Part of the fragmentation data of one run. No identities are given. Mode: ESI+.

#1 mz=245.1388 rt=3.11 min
                MZ relative abundance
-------------------------------------
           85.0668                150
           91.0046                159
           93.0661                139
           95.0829                139
           96.1286                139
           97.0992                209
          106.0754                124
          121.0702                128
          121.0995                145
          123.0423                145
          123.0798                139
          125.0617                117
          125.0935                282
          130.9786                141
          133.1052                145
          137.0953                128
          143.1090                143
          147.1126                135
          149.1376                169
          151.1153                122
          167.1045                115
          171.1003                200
          180.8092                137
          185.1274                135
          189.1083                382
          193.1027                132
          211.1022                159
          211.1314                150
          212.1356                139
          215.0728                145
          227.1279                467
          227.1643                119
          228.1356                139
          229.1640                145
          237.0210                132
          245.1402                999

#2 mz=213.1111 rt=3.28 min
                MZ relative abundance
-------------------------------------
           85.0283                 22
           94.9666                 26
           95.0855                 26
          104.9666                 22
          105.0334                125
          106.0360                271
          107.0368                 21
          107.0836                 21
          121.0984                 31
          123.0453                 34
          125.0581                 42
          131.0864                 20
          149.0596                423
          149.0944                 45
          150.0627                999
          150.0872                 21
          151.0647                134
          151.0908                 20
          158.0998                 22
          167.1070                 21
          181.0124                 21
          195.1010                 32
          206.0279                 20
          213.1108                185

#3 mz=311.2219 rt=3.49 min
                MZ relative abundance
-------------------------------------
           83.0838                449
           93.0681                681
           99.0466                463
          108.0914                565
          109.1002                500
          121.0987                587
          125.0937                811
          128.0806                557
          135.1195                485
          149.0589                456
          150.1030                478
          151.0360                449
          155.1049                688
          165.1310                521
          177.0945                500
          177.1242                500
          185.0707                608
          189.1270                963
          189.1657                485
          191.1145                550
          191.1420                449
          209.1268                463
          211.1698                471
          216.1405                463
          223.1420                529
          225.1078                557
          235.1448                601
          275.2043                536
          291.1866                456
          292.0918                507
          293.1709                767
          293.2148                912
          294.1734                745
          295.1897                615
          309.1653                890
          311.2180                999

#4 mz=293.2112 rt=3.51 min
                MZ relative abundance
-------------------------------------
           93.0719                455
           95.0984                463
          109.0296                478
          111.0837                441
          115.1129                624
          120.0792                441
          123.0787                514
          125.0926                441
          133.0470                514
          135.0813                536
          139.1137                999
          145.0486                492
          147.0765                455
          147.1190                455
          149.0955                441
          149.1300                514
          151.0860                463
          165.0900                478
          172.1196                492
          188.1118                617
          193.1166                551
          206.1621                478
          207.1022                470
          215.1414                536
          217.1330                529
          219.1360                500
          228.1012                529
          233.0743                712
          248.1193                470
          250.7627                463
          257.1473                588
          257.1898                448
          264.1060                507
          275.1968                478
          283.1416                536
          291.1922                485

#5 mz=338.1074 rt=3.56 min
                MZ relative abundance
-------------------------------------
          109.0617                124
          110.0657                126
          123.0754                161
          125.0948                120
          127.1105                126
          146.8764                130
          149.0599                134
          151.0371                139
          153.0888                112
          155.1444                120
          157.1664                130
          164.8744                114
          169.1025                110
          180.1255                130
          191.1447                122
          203.1440                122
          209.1151                132
          224.1007                122
          227.1283                118
          231.0878                110
          243.1408                126
          253.1227                136
          259.1641                118
          268.1985                141
          277.1660                132
          279.1219                124
          295.1606                114
          304.2211                116
          308.7032                136
          318.1377                132
          322.1818                126
          330.1550                124
          333.0690                124
          336.1543                196
          336.2173                223
          338.1073                999

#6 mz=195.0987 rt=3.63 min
                MZ relative abundance
-------------------------------------
           89.0581                363
          125.0903                235
          132.0979                240
          134.1046                267
          135.0408                331
          136.1218                385
          139.0456                283
          141.0145                256
          149.0695                310
          150.1028                272
          152.1187                235
          154.9983                267
          159.1212                283
          169.9073                208
          176.1063                256
          177.0890                214
          177.1128                347
          186.1320                 75
          188.0244                342
          195.0965                999

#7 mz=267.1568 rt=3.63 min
                MZ relative abundance
-------------------------------------
           82.0235                209
           85.0998                232
           97.0976                258
          100.9928                201
          101.0582                467
          115.0744                243
          123.0533                228
          137.0953                232
          139.0737                194
          143.1041                209
          148.1293                209
          153.1084                235
          159.1180                251
          163.1061                323
          165.1399                270
          169.0921                232
          175.0948                232
          183.0988                220
          189.1237                235
          190.0907                201
          191.1088                198
          192.0884                289
          194.1519                228
          205.1527                254
          207.1077                205
          209.1237                213
          226.1556                201
          232.0648                224
          248.1160                247
          249.1077                220
          249.1425                315
          249.1658                213
          249.1782                198
          249.2382                201
          251.1436                319
          267.1551                999

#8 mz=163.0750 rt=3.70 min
                MZ relative abundance
-------------------------------------
           91.0540                285
          103.0509                303
          105.0328                303
          106.0939                 93
          116.9659                327
          125.9858                177
          127.0926                238
          131.0606                238
          134.0265                 61
          145.0944                112
          150.9321                117
          154.9935                 98
          155.8559                299
          163.0763                999

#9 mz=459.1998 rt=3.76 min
                MZ relative abundance
-------------------------------------
           99.0783                122
          101.0609                134
          107.8539                124
          114.0528                134
          114.0872                122
          123.0424                151
          127.1106                232
          155.0975                128
          167.1078                132
          179.0707                130
          199.0996                122
          199.1305                122
          203.1478                126
          211.1468                153
          213.1233                126
          225.0959                136
          227.1075                130
          227.9140                122
          233.0791                370
          234.0796                380
          239.1330                122
          249.1103                999
          250.1187                140
          261.0397                122
          277.1298                136
          283.1651                159
          296.1855                126
          323.1890                126
          327.2073                134
          330.6647                157
          352.2195                122
          365.1811                122
          389.2367                132
          409.2492                203
          423.2398                124
          425.2505                153

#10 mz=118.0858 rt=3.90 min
                MZ relative abundance
-------------------------------------
          108.0170                198
          115.0468                174
          118.0837                999

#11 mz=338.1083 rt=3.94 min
                MZ relative abundance
-------------------------------------
           97.1055                105
          105.0726                 96
          113.9153                 96
          123.0423                137
          130.0589                 96
          131.0856                113
          133.1052                120
          149.0575                118
          152.0625                105
          163.0748                128
          167.0685                439
          170.0888                117
          174.0968                 96
          180.0616                 98
          182.0650                 98
          187.1207                103
          187.1451                103
          201.1242                100
          222.0670                103
          223.1303                132
          224.1424                118
          227.1522                101
          231.1181                108
          243.0851                103
          243.1347                128
          245.1162                115
          251.0996                100
          261.1841                108
          291.1311                110
          294.2019                105
          310.3784                110
          320.2153                120
          323.1772                105
          335.0892                108
          336.1859                225
          338.1057                999

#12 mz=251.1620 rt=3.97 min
                MZ relative abundance
-------------------------------------
           99.0821                102
          106.0754                148
          115.0062                195
          117.0682                159
          119.0857                132
          123.0775                126
          123.1172                165
          125.0258                159
          134.1023                126
          149.1059                198
          160.9922                104
          164.0585                156
          177.1233                102
          181.1299                121
          184.0982                176
          185.0894                167
          187.1042                159
          187.1504                159
          188.1825                178
          192.0773                137
          192.1076                145
          193.1201                126
          194.0411                176
          194.0854                154
          211.0858                129
          214.0768                129
          221.1347                206
          225.1463                178
          232.1344                110
          233.1081                233
          233.1562                151
          234.1437                192
          235.1668                123
          240.2173                198
          243.0942                140
          251.1591                999

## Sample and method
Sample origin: Homo sapiens
Mass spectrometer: maXis
Preparation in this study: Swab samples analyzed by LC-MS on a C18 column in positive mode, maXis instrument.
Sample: material: skin swab, hand; method: C18 column, positive mode, maXis
Dataset: Surferbiome London
